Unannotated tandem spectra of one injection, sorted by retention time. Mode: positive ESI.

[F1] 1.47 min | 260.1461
Mass | Relative intensity
----- | -----
180.0888 | 100
171.0819 | 40
143.1047 | 25
217.0717 | 7
179.0862 | 5
162.0812 | 5
199.0536 | 5
244.1108 | 5
132.0990 | 4
191.0274 | 4
198.1061 | 4
143.0723 | 3
167.0344 | 3
171.1877 | 3
152.0664 | 3
170.9769 | 3
205.0787 | 3
243.0308 | 3

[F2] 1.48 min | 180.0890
Mass | Relative intensity
----- | -----
171.0842 | 100
180.0898 | 67
162.0793 | 9
125.0927 | 8
172.0841 | 7
143.1083 | 6
168.0818 | 6
143.0488 | 5
145.0116 | 4
127.0505 | 3
135.0574 | 3
151.0224 | 3
151.0630 | 3
164.0375 | 3
100.9893 | 3
161.0625 | 3
163.0787 | 3
162.8681 | 3

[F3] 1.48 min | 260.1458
Mass | Relative intensity
----- | -----
180.0891 | 100
171.0839 | 61
132.1015 | 11
143.1021 | 10
235.0821 | 8
125.0931 | 6
162.0774 | 6
217.0790 | 5
144.0592 | 5
182.0895 | 4
199.0615 | 4
183.1038 | 3
243.1049 | 3
218.0868 | 3
243.0364 | 3
81.0652 | 2
123.0074 | 2
185.0372 | 2

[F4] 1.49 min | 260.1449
Mass | Relative intensity
----- | -----
180.0887 | 100
171.0833 | 50
143.1032 | 20
217.0739 | 16
182.0903 | 7
243.0294 | 6
235.0822 | 5
86.0918 | 5
181.0910 | 5
162.0775 | 5
132.0971 | 4
125.0936 | 4
199.0611 | 4
191.0755 | 3
151.0696 | 3
97.0583 | 3
244.9572 | 3
172.0815 | 2

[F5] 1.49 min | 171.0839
Mass | Relative intensity
----- | -----
171.0816 | 100
143.0513 | 11
166.2008 | 10
142.9811 | 10
125.0847 | 9
167.0337 | 8
123.0061 | 8
144.0611 | 8
109.0360 | 7
139.0374 | 7
110.0604 | 7
157.0486 | 6
165.0449 | 6
127.0012 | 6

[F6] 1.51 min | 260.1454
Mass | Relative intensity
----- | -----
180.0891 | 100
171.0839 | 62
143.1039 | 17
217.0730 | 9
181.0971 | 6
162.0764 | 6
199.0619 | 6
132.0965 | 3
125.0955 | 3
130.0497 | 3
107.0797 | 2
218.0761 | 2
182.0864 | 2
237.0336 | 2
146.0920 | 2
162.8244 | 2
214.0306 | 2
144.0602 | 2

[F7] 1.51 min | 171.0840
Mass | Relative intensity
----- | -----
171.0841 | 100
162.0764 | 18
97.0638 | 9
123.0807 | 9
139.0016 | 9
144.0413 | 8
127.0469 | 7
141.0417 | 7
116.0652 | 6
133.0148 | 6
118.0408 | 5
146.0578 | 5

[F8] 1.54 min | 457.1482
Mass | Relative intensity
----- | -----
315.0479 | 100
297.0377 | 73
215.0303 | 10
317.0446 | 10
295.0489 | 9
308.1060 | 8
299.1477 | 8
299.0146 | 7
397.0317 | 7
316.0559 | 7
327.1063 | 7
275.0288 | 7
298.0358 | 7
153.0560 | 6
301.0204 | 6
322.1249 | 6
222.0820 | 6
301.1288 | 6

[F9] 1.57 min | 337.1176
Mass | Relative intensity
----- | -----
257.0934 | 100
183.0972 | 86
180.0907 | 78
258.0939 | 20
206.0918 | 17
162.0808 | 16
285.0701 | 15
248.0862 | 14
249.1232 | 13
268.0631 | 13
179.0636 | 12
199.0647 | 12
267.0533 | 12
273.0837 | 11
266.8135 | 10
214.0429 | 9
246.1069 | 9
249.0911 | 8

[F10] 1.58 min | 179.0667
Mass | Relative intensity
----- | -----
171.0833 | 100
179.0654 | 43
118.0443 | 23
162.0815 | 15
167.0705 | 12
158.0570 | 8
176.2222 | 8
127.0500 | 8
135.0555 | 7
172.9456 | 7
157.9757 | 6
85.0612 | 6
107.0778 | 5
153.0636 | 5
135.0808 | 5
137.0571 | 5

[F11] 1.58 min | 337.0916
Mass | Relative intensity
----- | -----
183.0978 | 100
257.0906 | 67
180.0898 | 52
248.0906 | 29
162.0759 | 18
255.0928 | 12
160.9842 | 10
256.0342 | 10
114.0891 | 9
258.0895 | 9
197.0790 | 9
179.0583 | 8
189.0905 | 8
201.0928 | 8
209.0630 | 8
301.0752 | 8
221.0768 | 8
105.9654 | 7

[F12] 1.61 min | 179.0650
Mass | Relative intensity
----- | -----
179.0667 | 100
171.0818 | 21
125.0921 | 14
144.0547 | 8
167.0429 | 8
169.0426 | 8
136.9283 | 7
166.0735 | 7
177.0608 | 6
127.0478 | 6
167.0649 | 6
175.9828 | 5
143.1055 | 5

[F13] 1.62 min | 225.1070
Mass | Relative intensity
----- | -----
225.1077 | 100
135.0812 | 12
189.0947 | 11
167.0684 | 10
105.0299 | 9
121.0979 | 9
208.0816 | 9
166.1275 | 8
177.9807 | 8
200.9723 | 8
148.1155 | 7
178.0533 | 7
207.0970 | 7
190.9510 | 6
159.9720 | 6
145.0797 | 6
209.1627 | 6
162.9859 | 5

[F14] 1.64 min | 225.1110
Mass | Relative intensity
----- | -----
225.1079 | 100
177.0524 | 10
106.9882 | 10
125.0929 | 10
165.0209 | 10
199.0423 | 9
159.9656 | 9
207.1416 | 9
171.9684 | 8
193.0473 | 8
183.0918 | 7
178.0833 | 7
153.0202 | 6
167.0639 | 6
185.9271 | 6
179.0640 | 6
209.0760 | 6

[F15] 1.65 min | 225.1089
Mass | Relative intensity
----- | -----
225.1083 | 100
114.9684 | 8
209.1172 | 8
202.9673 | 8
147.0788 | 8
181.0152 | 8
185.0644 | 8
166.1204 | 7
116.0574 | 7
216.0662 | 7
179.0729 | 6
182.9869 | 5
207.0910 | 5
223.2794 | 5
178.0564 | 5
201.0026 | 5
183.0295 | 5

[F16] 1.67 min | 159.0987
Mass | Relative intensity
----- | -----
141.0892 | 100
97.0600 | 21
124.9976 | 20
153.9558 | 8
141.1237 | 7
95.0822 | 7
79.0477 | 6
123.0758 | 6
139.0233 | 6
93.0650 | 5
117.9326 | 5
90.9390 | 5
111.0737 | 5
135.9352 | 5
147.0494 | 5
108.9548 | 4
99.0759 | 4
141.0546 | 3

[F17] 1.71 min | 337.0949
Mass | Relative intensity
----- | -----
181.0824 | 100
183.0984 | 28
257.0966 | 19
182.0839 | 13
179.0659 | 12
263.0861 | 9
315.0459 | 8
256.0846 | 7
247.0537 | 6
236.0641 | 5

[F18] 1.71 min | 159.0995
Mass | Relative intensity
----- | -----
141.0875 | 100
97.0612 | 27
113.0913 | 17
159.0991 | 16
99.0748 | 11
95.0810 | 6
123.0753 | 6
135.9398 | 4
84.0399 | 4
99.9439 | 4
141.0495 | 4
81.0650 | 4
124.9979 | 3
83.0424 | 3
112.0271 | 2

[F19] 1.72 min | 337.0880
Mass | Relative intensity
----- | -----
181.0817 | 100
179.0669 | 13
183.0973 | 12
182.0829 | 9
259.1281 | 4
246.0684 | 4
217.0715 | 4
259.0515 | 4
177.0494 | 4
249.1264 | 4
270.1026 | 4
292.0664 | 4

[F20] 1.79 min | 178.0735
Mass | Relative intensity
----- | -----
178.0753 | 100
169.0710 | 71
126.0412 | 44
117.0355 | 17
123.0744 | 14
85.0592 | 13
160.0946 | 12
145.0492 | 12
125.0922 | 11
156.0782 | 11
160.0584 | 11
166.0439 | 11
108.0276 | 10
143.0789 | 10
167.0427 | 10
167.0810 | 10
154.0349 | 10
142.0732 | 9

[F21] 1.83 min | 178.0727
Mass | Relative intensity
----- | -----
178.0722 | 100
169.0678 | 83
99.0778 | 10
149.0484 | 10
81.0676 | 8
113.0923 | 7
126.0411 | 7
170.0708 | 7
164.0610 | 6
166.0238 | 6
123.0799 | 6
157.0615 | 5
158.0816 | 5
108.0316 | 5
113.0166 | 5
132.0409 | 5
117.0421 | 5
102.9641 | 4

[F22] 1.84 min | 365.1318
Mass | Relative intensity
----- | -----
365.1359 | 100
181.0822 | 15
209.0766 | 9
183.0967 | 6
284.0854 | 5
250.9495 | 4
315.0312 | 4
179.0395 | 4
222.1237 | 4
210.0754 | 3
324.1150 | 3
192.0685 | 3
87.0417 | 3
207.1040 | 3
234.1346 | 3
246.9642 | 3
247.0558 | 3
315.1935 | 3

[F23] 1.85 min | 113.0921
Mass | Relative intensity
----- | -----
113.0920 | 100
90.9414 | 11

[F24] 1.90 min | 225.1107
Mass | Relative intensity
----- | -----
187.0841 | 100
207.0962 | 86
209.1156 | 85
105.0342 | 59
165.9013 | 58
134.0932 | 56
203.0545 | 56
85.0605 | 54
148.0453 | 54
107.0837 | 51
138.9946 | 47
189.0969 | 47
155.9675 | 46
194.0506 | 46
166.0535 | 42
163.0754 | 41
206.0151 | 39
192.0440 | 37

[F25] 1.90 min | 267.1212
Mass | Relative intensity
----- | -----
267.1194 | 100
245.0076 | 23
189.0609 | 11
265.1426 | 11
265.0747 | 10
162.0103 | 9
210.0451 | 9
249.3061 | 9
262.9855 | 9
220.1052 | 8
221.0858 | 8
231.1230 | 8
263.0188 | 8
204.0733 | 8
148.0548 | 8
139.0473 | 7
224.0893 | 7
147.0486 | 7

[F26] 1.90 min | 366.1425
Mass | Relative intensity
----- | -----
195.0629 | 100
209.0762 | 19
181.0909 | 14
268.0539 | 13
166.0287 | 13
196.0372 | 12
188.0667 | 12
236.0767 | 12
179.0009 | 11
286.2541 | 11
207.0770 | 11
173.1318 | 11
227.1393 | 11
124.9875 | 10
329.0407 | 10
341.0881 | 10
217.0792 | 9
345.0891 | 9

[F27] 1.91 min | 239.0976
Mass | Relative intensity
----- | -----
239.0961 | 100
163.0733 | 42
133.0827 | 18
220.0902 | 17
89.0555 | 16
221.0845 | 15
136.1088 | 14
229.0953 | 12
165.0865 | 11
149.1481 | 9
216.0559 | 9
137.0711 | 8
153.0940 | 8
159.0736 | 8
233.0381 | 8
132.0724 | 8
177.1169 | 7
137.0409 | 7

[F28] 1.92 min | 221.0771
Mass | Relative intensity
----- | -----
221.0767 | 100
105.0362 | 13
149.0952 | 12
208.0565 | 11
182.9681 | 9
218.0731 | 8
192.0692 | 8
204.9820 | 7
184.0557 | 7
215.0745 | 6
143.0674 | 6
155.0611 | 5
141.0520 | 5
202.9090 | 5
161.0493 | 5
173.0465 | 5
175.0196 | 5
178.9999 | 4

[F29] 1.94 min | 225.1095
Mass | Relative intensity
----- | -----
225.1089 | 100
207.0962 | 6
193.0503 | 6
207.0630 | 5
214.0668 | 4
213.0896 | 4
126.0365 | 4
201.0982 | 3
97.0283 | 3
125.0919 | 3
105.0257 | 3
188.0785 | 3
121.0906 | 3
149.0878 | 3
188.9808 | 3
209.0778 | 3
85.0615 | 3
122.0645 | 3

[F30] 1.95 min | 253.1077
Mass | Relative intensity
----- | -----
253.1043 | 100
193.0826 | 43
182.0558 | 10
229.0559 | 10
186.0157 | 9
93.0152 | 9
219.0265 | 9
158.9963 | 8
90.9435 | 8
233.8410 | 8
147.0424 | 8
237.1396 | 8
95.0806 | 7
171.0494 | 7
192.0189 | 7
215.0617 | 7
147.1159 | 7
199.0336 | 7

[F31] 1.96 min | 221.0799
Mass | Relative intensity
----- | -----
221.0765 | 100
168.0309 | 14
131.0835 | 11
158.0741 | 11
178.0891 | 11
159.0627 | 10
150.0529 | 9
193.0020 | 9
197.0146 | 9
200.0857 | 9
179.0345 | 8
109.0642 | 8
191.0637 | 8
159.1144 | 8
85.0592 | 7
160.0631 | 7
173.0620 | 7
123.0324 | 7

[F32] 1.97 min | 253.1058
Mass | Relative intensity
----- | -----
253.1039 | 100
193.0823 | 32
153.0747 | 10
251.1238 | 10
237.1103 | 9
182.0845 | 9
103.0365 | 8
137.1296 | 8
241.9366 | 8
191.0209 | 8
239.1459 | 7
98.9795 | 7
133.0842 | 7
241.0594 | 7
171.1162 | 7
192.0615 | 7
221.0813 | 6
178.9982 | 6

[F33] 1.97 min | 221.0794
Mass | Relative intensity
----- | -----
221.0771 | 100
215.0332 | 11
165.0405 | 9
91.0488 | 8
145.0457 | 8
198.0705 | 7
191.0541 | 7
203.0690 | 7
203.1414 | 7
204.1984 | 6
167.1042 | 6
216.9630 | 6
155.1142 | 6
201.0988 | 5
139.0511 | 5
99.0386 | 5
105.0275 | 5
130.9958 | 5

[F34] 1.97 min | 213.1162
Mass | Relative intensity
----- | -----
195.0998 | 100
213.1161 | 64
169.0862 | 42
150.0620 | 38
170.1168 | 35
135.0794 | 32
121.0983 | 18
196.1105 | 17
109.0608 | 15
131.0839 | 14
177.0909 | 13
149.0543 | 11
143.9962 | 11
160.0382 | 11
163.0358 | 10
189.0311 | 10
134.0374 | 10
105.0387 | 9

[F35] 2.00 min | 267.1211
Mass | Relative intensity
----- | -----
267.1205 | 100
249.1548 | 14
251.0904 | 14
189.0544 | 9
209.0797 | 9
180.9089 | 8
255.0510 | 8
177.0539 | 8
186.0385 | 7
227.0273 | 7
85.0232 | 7
151.0653 | 7
190.0737 | 7
207.0626 | 7
207.0900 | 7
212.0693 | 7
222.0676 | 7
224.1186 | 6

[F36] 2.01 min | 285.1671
Mass | Relative intensity
----- | -----
285.1651 | 100
225.1035 | 15
233.0828 | 11
217.1201 | 10
157.0221 | 9
283.1154 | 9
230.0802 | 9
241.0783 | 9
151.1092 | 9
177.0893 | 9
215.1133 | 9
276.0823 | 9
202.1145 | 8
204.0385 | 8
129.0556 | 7
142.0243 | 7
156.0794 | 7
231.1774 | 7

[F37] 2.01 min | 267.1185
Mass | Relative intensity
----- | -----
267.1222 | 100
211.0816 | 7
265.1143 | 6
227.0084 | 6
199.0245 | 5
146.0544 | 5
251.0548 | 4
146.0233 | 4
147.0480 | 4
171.1118 | 4
139.0718 | 4
193.0952 | 4
251.0901 | 4
127.0737 | 4
167.0673 | 4
205.0364 | 4
99.0684 | 4
169.0812 | 4

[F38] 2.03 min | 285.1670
Mass | Relative intensity
----- | -----
285.1664 | 100
210.0528 | 12
267.1516 | 11
283.1552 | 11
231.0958 | 10
242.0809 | 10
116.0648 | 9
259.0876 | 7
265.1505 | 7
216.0658 | 7
233.0722 | 7
207.1374 | 7
149.1387 | 7
191.0996 | 7
133.0962 | 6
163.0804 | 6
179.0680 | 6
195.0859 | 6

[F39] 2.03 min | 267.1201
Mass | Relative intensity
----- | -----
267.1213 | 100
84.0388 | 6
84.0744 | 6
163.0756 | 5
192.0760 | 5
175.1000 | 5
139.1157 | 5
151.1070 | 5
261.1427 | 5
153.0861 | 4
185.0485 | 4
107.0413 | 4
215.0260 | 4
220.0480 | 4
257.0734 | 4
151.0385 | 4
167.0682 | 4
185.0874 | 4

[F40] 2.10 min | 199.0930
Mass | Relative intensity
----- | -----
199.0926 | 100
181.0851 | 63
183.0978 | 13
165.0902 | 6
166.0629 | 4
141.0860 | 4
182.0896 | 4
95.0441 | 3
139.0727 | 3
155.0303 | 3
155.0970 | 3
166.0341 | 3
119.0826 | 3
125.0572 | 3
141.0513 | 3
157.0736 | 2
102.0826 | 2
110.0920 | 2

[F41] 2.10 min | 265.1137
Mass | Relative intensity
----- | -----
265.1139 | 100
167.0650 | 25
205.0829 | 18
247.0933 | 16
173.0559 | 12
187.0757 | 12
218.0965 | 8
219.1041 | 8
215.0680 | 7
139.0366 | 6
219.1274 | 6
248.0998 | 6
192.0771 | 6
159.0784 | 5
217.0869 | 5
223.0951 | 5
193.0928 | 4
99.0765 | 4

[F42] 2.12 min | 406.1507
Mass | Relative intensity
----- | -----
303.0866 | 100
223.0938 | 19
304.0945 | 13
151.0381 | 12
209.0766 | 9
207.1348 | 5
207.0642 | 5
233.0773 | 5
197.0476 | 5
104.0642 | 4
327.1797 | 4
183.1026 | 4
234.1045 | 4
123.0377 | 4
387.0866 | 4
207.1123 | 4
163.0391 | 4
297.6794 | 4

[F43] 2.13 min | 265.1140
Mass | Relative intensity
----- | -----
265.1172 | 100
139.0365 | 12
161.0587 | 10
179.1033 | 10
88.0416 | 9
127.0727 | 9
219.0829 | 8
159.0665 | 8
167.0701 | 8
205.0903 | 8
243.0990 | 8
217.1284 | 8
203.1060 | 8
204.9831 | 7
198.0502 | 7
238.0866 | 7
255.0577 | 7
183.1382 | 6

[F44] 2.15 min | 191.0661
Mass | Relative intensity
----- | -----
191.0655 | 100
144.1001 | 85
145.0991 | 16
118.0833 | 11
168.0734 | 9
139.0504 | 9
172.0893 | 8
143.0960 | 8
133.0984 | 7
85.0238 | 7
119.0788 | 7
158.0554 | 6
175.0575 | 6
109.0595 | 6
98.9679 | 6
123.0943 | 6
173.0760 | 5
146.0522 | 5

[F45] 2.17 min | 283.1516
Mass | Relative intensity
----- | -----
283.1522 | 100
133.0831 | 6
265.1388 | 6
89.0548 | 5
281.1333 | 5
231.1424 | 2
177.1127 | 2
259.0489 | 2
185.0436 | 2
207.1013 | 1
223.0939 | 1
178.1149 | 1
177.0831 | 1
137.0549 | 1
247.1349 | 1
267.1547 | 1
281.1665 | 1
217.0611 | 1

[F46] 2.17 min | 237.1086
Mass | Relative intensity
----- | -----
237.1096 | 100
235.0203 | 8
161.1833 | 6
163.0684 | 6
202.0833 | 6
181.0836 | 5
227.0737 | 5
133.0638 | 5
168.0531 | 5
234.0735 | 4
195.1046 | 4
137.0531 | 4
191.0876 | 4
193.0765 | 4
194.1234 | 4
127.0688 | 4
173.0912 | 4
182.1264 | 4

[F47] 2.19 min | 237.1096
Mass | Relative intensity
----- | -----
237.1097 | 100
144.1033 | 9
141.1049 | 8
221.0871 | 8
219.1036 | 7
169.0519 | 7
158.0563 | 6
171.1001 | 6
175.0774 | 6
219.0495 | 6
123.0385 | 6
139.1011 | 6
167.0623 | 5
177.0982 | 5
180.0520 | 5
203.0494 | 5
208.7967 | 5
216.0290 | 5

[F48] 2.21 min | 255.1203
Mass | Relative intensity
----- | -----
255.1185 | 100
149.0921 | 7
109.0630 | 6
209.1079 | 6
139.0735 | 5
219.0938 | 5
163.0708 | 5
123.0451 | 5
155.1006 | 5
213.0786 | 5
160.0537 | 4
246.1061 | 4
125.0947 | 3
236.0690 | 3
237.0784 | 3
172.0731 | 3
112.0662 | 3
181.1247 | 3

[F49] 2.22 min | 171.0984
Mass | Relative intensity
----- | -----
171.0990 | 100
110.0900 | 17
169.0458 | 16
153.0891 | 14
111.0782 | 14
152.0775 | 12
154.0966 | 10
148.0658 | 9
93.0631 | 9
127.0369 | 9
125.0683 | 8
95.0522 | 7
142.1019 | 7
148.0161 | 7
113.0596 | 6
125.0928 | 6
148.0340 | 6
110.0278 | 5

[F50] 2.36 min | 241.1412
Mass | Relative intensity
----- | -----
241.1400 | 100
126.0511 | 38
207.1375 | 10
155.1036 | 8
107.0809 | 7
155.0687 | 6
161.0634 | 5
225.1491 | 5
165.0874 | 4
159.0853 | 4
111.0777 | 4
151.1077 | 4
137.0574 | 4
121.0955 | 3
223.1041 | 3
194.0767 | 3
123.0767 | 3
220.1080 | 3

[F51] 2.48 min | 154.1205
Mass | Relative intensity
----- | -----
154.1221 | 100
134.0463 | 9
107.0815 | 9
137.0696 | 7
140.0377 | 7
94.0693 | 7
124.0409 | 6
140.0568 | 6
125.0948 | 5
135.0818 | 5
111.0335 | 5
136.1091 | 5

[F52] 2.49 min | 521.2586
Mass | Relative intensity
----- | -----
521.2577 | 100
283.1496 | 16
265.1048 | 11
281.1348 | 10
267.1560 | 9
309.1300 | 6
211.0953 | 6
321.1361 | 6
181.0431 | 6
297.1655 | 5
253.1451 | 5
277.1053 | 4
247.1599 | 4
279.1196 | 4
307.0931 | 4
265.1332 | 4
163.0660 | 4
215.0858 | 4

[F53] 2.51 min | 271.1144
Mass | Relative intensity
----- | -----
271.1130 | 100
195.1027 | 12
193.1219 | 10
219.1003 | 9
255.1531 | 9
135.0790 | 8
156.0068 | 8
253.1472 | 8
113.0576 | 8
169.0814 | 7
253.1044 | 7
175.1121 | 7
177.0878 | 6
191.1128 | 6
246.0697 | 6
269.1404 | 6
194.0586 | 5
139.0782 | 5

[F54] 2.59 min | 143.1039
Mass | Relative intensity
----- | -----
125.0923 | 100
143.1042 | 55
97.0944 | 37
83.0800 | 11
81.0653 | 11
97.0636 | 9
115.0054 | 8
108.0833 | 8
85.0568 | 7
140.0578 | 6
107.0778 | 6
98.0744 | 5
130.9382 | 3

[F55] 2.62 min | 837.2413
Mass | Relative intensity
----- | -----
285.0204 | 100
287.0175 | 42
249.1122 | 16
286.0235 | 14
156.0089 | 11
267.1217 | 9
288.0191 | 4
251.1245 | 4
575.2134 | 3
250.1211 | 2
268.1263 | 2
289.0081 | 1
158.0054 | 1
283.1516 | 1
353.1954 | 1
157.0144 | 1

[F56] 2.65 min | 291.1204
Mass | Relative intensity
----- | -----
291.1218 | 100
85.0388 | 6
273.1893 | 5
199.1264 | 5
257.0854 | 5
283.1018 | 5
289.1292 | 4
111.0775 | 4
123.0791 | 4
190.1204 | 4
216.1176 | 4
252.1166 | 3
248.1196 | 3
121.0960 | 3
209.1120 | 3
220.1222 | 3
255.1557 | 3
101.0530 | 3

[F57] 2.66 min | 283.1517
Mass | Relative intensity
----- | -----
283.1500 | 100
123.0379 | 54
265.1416 | 54
225.1075 | 21
167.0666 | 20
156.0064 | 18
183.1020 | 11
263.1378 | 10
281.1383 | 10
266.1454 | 10
99.0413 | 7
137.0598 | 7
247.1248 | 7
165.0869 | 6
179.1081 | 6
211.0927 | 6
80.0195 | 5
207.1092 | 5

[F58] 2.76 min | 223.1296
Mass | Relative intensity
----- | -----
223.1292 | 100
207.1396 | 3
125.0928 | 2
213.1116 | 2
160.0726 | 1
123.0765 | 1
205.1156 | 1
151.0660 | 1
163.1124 | 1
179.1486 | 1
189.1252 | 1
99.0396 | 1
181.0772 | 1
191.0275 | 1
149.0932 | 1
127.0709 | 1
192.1058 | 1
213.0898 | 1

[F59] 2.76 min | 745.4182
Mass | Relative intensity
----- | -----
211.1673 | 100
745.4194 | 67
373.2208 | 21
212.1700 | 12
135.1136 | 10
193.1564 | 9
501.2106 | 7
175.1431 | 7
267.1550 | 5
374.2233 | 3
119.0811 | 3
191.1405 | 3
343.0952 | 3
502.2186 | 3
317.1707 | 3
281.1580 | 3
724.4526 | 3
445.2028 | 3

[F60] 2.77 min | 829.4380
Mass | Relative intensity
----- | -----
829.4393 | 100
211.1691 | 10
501.2112 | 10
409.2208 | 9
826.3005 | 8
453.2144 | 8
397.2324 | 7
459.1667 | 6
453.2545 | 6
455.2543 | 5
457.1750 | 5
789.1779 | 4
407.1994 | 4
404.7032 | 4
825.3005 | 4
367.1794 | 4
413.1512 | 4
445.1810 | 4

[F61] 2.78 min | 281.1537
Mass | Relative intensity
----- | -----
107.0446 | 100
133.0616 | 87
187.1126 | 76
161.0939 | 56
147.0768 | 52
99.0384 | 35
268.0959 | 25
123.0728 | 22
263.1258 | 19
261.0415 | 17
121.0635 | 16
221.1149 | 16
101.0494 | 15
93.0633 | 14
135.0768 | 14
265.1410 | 14
109.0600 | 14
145.0641 | 14

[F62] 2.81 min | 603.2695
Mass | Relative intensity
----- | -----
415.1631 | 100
416.1648 | 19
291.1206 | 16
307.1506 | 14
245.0683 | 12
263.0792 | 9
305.1373 | 5
309.1682 | 5
417.1769 | 5
353.1976 | 4
600.3428 | 4
459.1206 | 3
433.1757 | 3
267.1581 | 3
321.1236 | 3
323.1499 | 3
365.1354 | 3
227.0491 | 3

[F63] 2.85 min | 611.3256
Mass | Relative intensity
----- | -----
611.3273 | 100
133.0838 | 40
325.1987 | 40
608.3130 | 39
177.1093 | 29
608.8114 | 29
365.1345 | 26
307.1522 | 26
365.1954 | 25
265.1431 | 24
609.3257 | 23
367.2138 | 22
89.0524 | 18
239.1481 | 18
351.1798 | 17
367.1754 | 17
195.1214 | 16
339.1759 | 15

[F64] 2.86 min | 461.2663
Mass | Relative intensity
----- | -----
133.0815 | 100
166.0885 | 94
188.1020 | 74
89.0548 | 69
144.0743 | 63
265.1427 | 48
221.1368 | 42
177.1102 | 40
210.1139 | 29
87.0385 | 27
254.1419 | 25
459.2294 | 22
225.1117 | 20
167.0737 | 18
197.1215 | 18
347.1617 | 17
145.0802 | 16
287.1825 | 16

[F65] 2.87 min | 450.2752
Mass | Relative intensity
----- | -----
133.0822 | 100
89.0537 | 54
177.1126 | 51
265.1416 | 28
155.0967 | 28
199.1261 | 20
142.0900 | 16
146.0959 | 14
124.0769 | 14
87.0376 | 13
102.0656 | 12
436.2077 | 12
181.0512 | 11
221.1422 | 11
195.1173 | 11
243.1491 | 11
229.0835 | 11
190.1201 | 11

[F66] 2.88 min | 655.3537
Mass | Relative intensity
----- | -----
655.3508 | 100
652.8448 | 23
652.3396 | 22
325.1992 | 16
653.3551 | 15
133.0843 | 13
351.1761 | 12
653.2353 | 8
644.3616 | 8
338.1092 | 8
177.1116 | 7
352.1854 | 6
239.1465 | 6
89.0546 | 6
367.2054 | 5
397.1900 | 5
337.1051 | 5
653.3131 | 5

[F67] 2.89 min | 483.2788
Mass | Relative intensity
----- | -----
481.2408 | 100
133.0829 | 97
89.0555 | 81
188.1021 | 69
166.0879 | 53
144.0751 | 52
210.1154 | 48
232.1294 | 36
283.1501 | 33
480.2342 | 27
177.1081 | 24
221.1397 | 23
254.1420 | 17
480.2691 | 17
107.0649 | 16
461.2626 | 15
276.1564 | 14
155.0996 | 13

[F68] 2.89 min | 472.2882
Mass | Relative intensity
----- | -----
133.0832 | 100
177.1103 | 55
199.1227 | 46
89.0522 | 42
469.2762 | 39
470.2732 | 33
155.0957 | 30
221.1374 | 28
469.2241 | 23
265.1378 | 20
243.1528 | 19
146.0890 | 17
283.1543 | 15
124.0779 | 15
263.1356 | 14
102.0636 | 14
80.0506 | 13
343.1651 | 9

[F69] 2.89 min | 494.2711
Mass | Relative intensity
----- | -----
494.2701 | 100
151.0367 | 17
89.0547 | 16
133.0823 | 16
491.2649 | 12
177.1111 | 11
291.1181 | 11
492.2607 | 8
169.0500 | 7
283.1483 | 7
491.2283 | 7
492.7616 | 6
483.7794 | 6
185.0816 | 5
122.0572 | 5
293.0977 | 5
231.0574 | 5
305.1350 | 5

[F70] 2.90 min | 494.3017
Mass | Relative intensity
----- | -----
133.0823 | 100
177.1100 | 64
89.0553 | 53
155.0950 | 31
221.1366 | 27
491.2526 | 25
199.1229 | 24
283.1514 | 21
102.0616 | 17
151.0358 | 13
265.1656 | 13
185.0837 | 12
124.0777 | 12
243.1512 | 12
168.1084 | 10
123.0362 | 9
307.1463 | 9
178.1090 | 8

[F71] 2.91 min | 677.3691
Mass | Relative intensity
----- | -----
677.3642 | 100
89.0542 | 47
133.0836 | 38
674.3517 | 30
351.1776 | 24
674.8575 | 22
367.2079 | 20
337.1082 | 19
177.1125 | 19
365.1935 | 15
365.1334 | 15
353.1934 | 14
365.1636 | 14
371.2242 | 13
365.2355 | 12
666.3660 | 11
137.0567 | 10
351.2100 | 10

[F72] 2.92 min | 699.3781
Mass | Relative intensity
----- | -----
699.3761 | 100
697.3688 | 14
133.0835 | 11
696.8746 | 11
177.1118 | 10
367.2091 | 9
696.3672 | 9
89.0556 | 8
688.3817 | 5
688.8826 | 5
199.0917 | 5
391.2169 | 4
165.0942 | 4
331.1753 | 3
489.1514 | 3
349.1678 | 3
353.1911 | 3
225.1108 | 3

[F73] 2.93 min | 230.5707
Mass | Relative intensity
----- | -----
105.0286 | 100
215.0221 | 49
197.0115 | 44
149.0580 | 26
178.9997 | 24
207.0528 | 22
150.0614 | 22
163.0243 | 19
225.0650 | 11
160.9891 | 9
212.1001 | 8
106.0346 | 6
181.0363 | 6
183.1439 | 5
198.0175 | 5
216.0273 | 5
145.0141 | 5
175.1085 | 4

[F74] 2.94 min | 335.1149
Mass | Relative intensity
----- | -----
230.0690 | 100
231.0706 | 6
105.0291 | 5
285.0621 | 4
267.0525 | 4
207.0531 | 3
232.0639 | 3
178.9978 | 2
149.0567 | 2
160.9900 | 2
215.0180 | 1
225.0645 | 1
197.0127 | 1
163.0265 | 1
145.0136 | 1

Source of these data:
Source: Homo sapiens
Instrument: maXis
This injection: clinical group: healthy; material: skin
Project: DrugMetabolism
Keywords: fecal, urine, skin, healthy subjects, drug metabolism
